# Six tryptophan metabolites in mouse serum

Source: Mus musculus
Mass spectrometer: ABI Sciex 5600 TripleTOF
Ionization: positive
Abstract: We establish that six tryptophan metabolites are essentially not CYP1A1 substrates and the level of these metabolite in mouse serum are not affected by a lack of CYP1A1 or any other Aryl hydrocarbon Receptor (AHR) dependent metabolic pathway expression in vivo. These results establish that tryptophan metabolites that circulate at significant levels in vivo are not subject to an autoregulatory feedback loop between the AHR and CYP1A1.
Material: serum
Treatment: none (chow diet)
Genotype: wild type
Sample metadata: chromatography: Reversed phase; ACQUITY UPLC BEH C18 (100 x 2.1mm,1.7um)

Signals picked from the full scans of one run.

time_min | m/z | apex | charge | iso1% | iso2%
12.04 | 434.272 | 4.0e3 | - | - | -
12.09 | 389.266 | 1.8e4 | - | - | -
12.09 | 371.255 | 2.7e3 | 1 | 30 | -
12.13 | 512.331 | 7.2e3 | - | - | -
12.13 | 534.314 | 5.1e3 | 1 | 27 | -
12.17 | 457.329 | 3.1e3 | 1 | 37 | -
12.26 | 353.191 | 1.3e4 | - | - | -
12.26 | 455.223 | 6.9e3 | 1 | 21 | -
12.26 | 309.129 | 5.0e3 | 1 | 16 | -
12.26 | 331.209 | 3.9e3 | - | - | -
12.30 | 397.217 | 3.3e3 | 1 | 19 | -
12.35 | 425.212 | 2.5e5 | 1 | 19 | 3
12.35 | 403.231 | 1.1e5 | 1 | 22 | -
12.35 | 373.272 | 5.8e4 | 1 | 27 | -
12.35 | 355.262 | 4.7e4 | - | - | -
12.35 | 385.220 | 2.2e4 | - | - | -
12.35 | 420.257 | 9.2e3 | 1 | 21 | -
12.35 | 257.174 | 8.6e3 | - | - | -
12.35 | 459.150 | 6.9e3 | - | - | -
12.35 | 456.143 | 5.9e3 | - | - | -
12.35 | 448.288 | 5.1e3 | 1 | 29 | -
12.35 | 447.195 | 4.4e3 | - | - | -
12.35 | 397.181 | 3.2e3 | 1 | 24 | -
12.39 | 431.275 | 1.3e4 | - | - | -
12.39 | 426.321 | 5.8e3 | 1 | 30 | -
12.39 | 391.282 | 5.2e3 | - | - | -
12.48 | 325.197 | 1.0e5 | - | - | -
12.48 | 285.205 | 4.9e4 | - | - | -
12.48 | 303.215 | 3.5e4 | - | - | -
12.48 | 357.277 | 9.0e3 | - | - | -
12.48 | 536.331 | 5.3e3 | 1 | 29 | -
12.48 | 229.142 | 4.4e3 | - | - | -
12.52 | 469.238 | 4.6e4 | 1 | 21 | -
12.52 | 429.246 | 1.5e4 | - | - | -
12.52 | 437.212 | 4.4e3 | 1 | 26 | -
12.52 | 492.313 | 3.3e3 | - | - | -
12.52 | 447.257 | 2.3e3 | - | - | -
12.56 | 483.293 | 7.4e3 | - | - | -
12.56 | 484.290 | 2.6e3 | - | - | -
12.56 | 415.318 | 2.4e3 | 1 | 34 | -
12.56 | 307.262 | 2.4e3 | 1 | 23 | -
12.56 | 517.326 | 2.3e3 | - | - | -
12.61 | 464.280 | 5.8e4 | 1 | 26 | 8
12.61 | 616.172 | 5.1e3 | - | - | -
12.61 | 352.222 | 3.7e3 | - | - | -
12.65 | 439.227 | 2.7e5 | - | - | -
12.65 | 417.246 | 7.4e4 | 1 | 24 | -
12.65 | 229.143 | 1.5e4 | - | - | -
12.65 | 462.303 | 9.8e3 | 1 | 30 | -
12.65 | 257.173 | 3.9e3 | - | - | -
12.69 | 367.207 | 1.9e4 | - | - | -
12.69 | 411.233 | 1.6e4 | - | - | -
12.69 | 455.312 | 3.6e3 | 1 | 26 | -
12.69 | 441.335 | 3.2e3 | - | - | -
12.74 | 584.331 | 1.2e4 | 1 | 33 | -
12.74 | 370.294 | 1.2e4 | - | - | -
12.74 | 483.255 | 9.1e3 | 1 | 30 | -
12.74 | 606.313 | 4.0e3 | 1 | 40 | -
12.78 | 560.332 | 1.9e4 | 1 | 29 | -
12.78 | 582.313 | 7.4e3 | 1 | 31 | -
12.78 | 311.181 | 6.9e3 | - | - | -
12.78 | 542.320 | 4.5e3 | 1 | 31 | -
12.78 | 241.179 | 3.8e3 | - | - | -
12.82 | 339.213 | 1.4e4 | 1 | 17 | -
12.82 | 383.239 | 6.8e3 | 1 | 23 | -
12.82 | 615.348 | 4.8e3 | 1 | 32 | -
12.87 | 379.242 | 3.7e3 | - | - | -
12.91 | 431.262 | 1.4e5 | - | - | -
12.91 | 476.320 | 7.6e3 | - | - | -
12.91 | 299.220 | 5.5e3 | - | - | -
12.91 | 317.231 | 4.6e3 | - | - | -
12.99 | 500.301 | 4.5e4 | 1 | 26 | 11
12.99 | 482.291 | 1.9e4 | - | - | -
12.99 | 522.283 | 1.5e4 | 1 | 31 | 11
12.99 | 369.350 | 1.1e4 | 1 | 38 | -
12.99 | 597.247 | 6.6e3 | 1 | 33 | 35
12.99 | 544.264 | 3.2e3 | 1 | 35 | -
12.99 | 999.594 | 2.6e3 | - | - | -
13.04 | 425.249 | 1.0e4 | 1 | 20 | -
13.04 | 465.246 | 3.3e3 | 1 | 34 | -
13.04 | 385.256 | 2.7e3 | - | - | -
13.04 | 443.262 | 2.5e3 | - | - | -
13.08 | 415.209 | 8.0e4 | - | - | -
13.08 | 437.191 | 6.6e4 | 1 | 22 | 4
13.08 | 460.267 | 3.3e4 | 1 | 26 | 5
13.08 | 613.332 | 4.0e3 | 1 | 42 | -
13.12 | 475.287 | 7.7e3 | - | - | -
13.12 | 457.276 | 4.2e3 | - | - | -
13.12 | 399.326 | 4.0e3 | - | - | -
13.12 | 492.311 | 2.6e3 | - | - | -
13.12 | 195.101 | 2.5e3 | - | - | -
13.17 | 467.258 | 3.7e5 | - | - | -
13.17 | 446.282 | 1.3e5 | - | - | -
13.17 | 463.307 | 7.4e3 | - | - | -
13.21 | 511.284 | 1.1e4 | - | - | -
13.21 | 516.303 | 2.9e3 | - | - | -
13.25 | 492.304 | 9.2e3 | 1 | 31 | -
13.30 | 441.333 | 1.3e4 | - | - | -
13.30 | 353.227 | 1.2e4 | - | - | -
13.34 | 257.174 | 9.9e4 | - | - | -
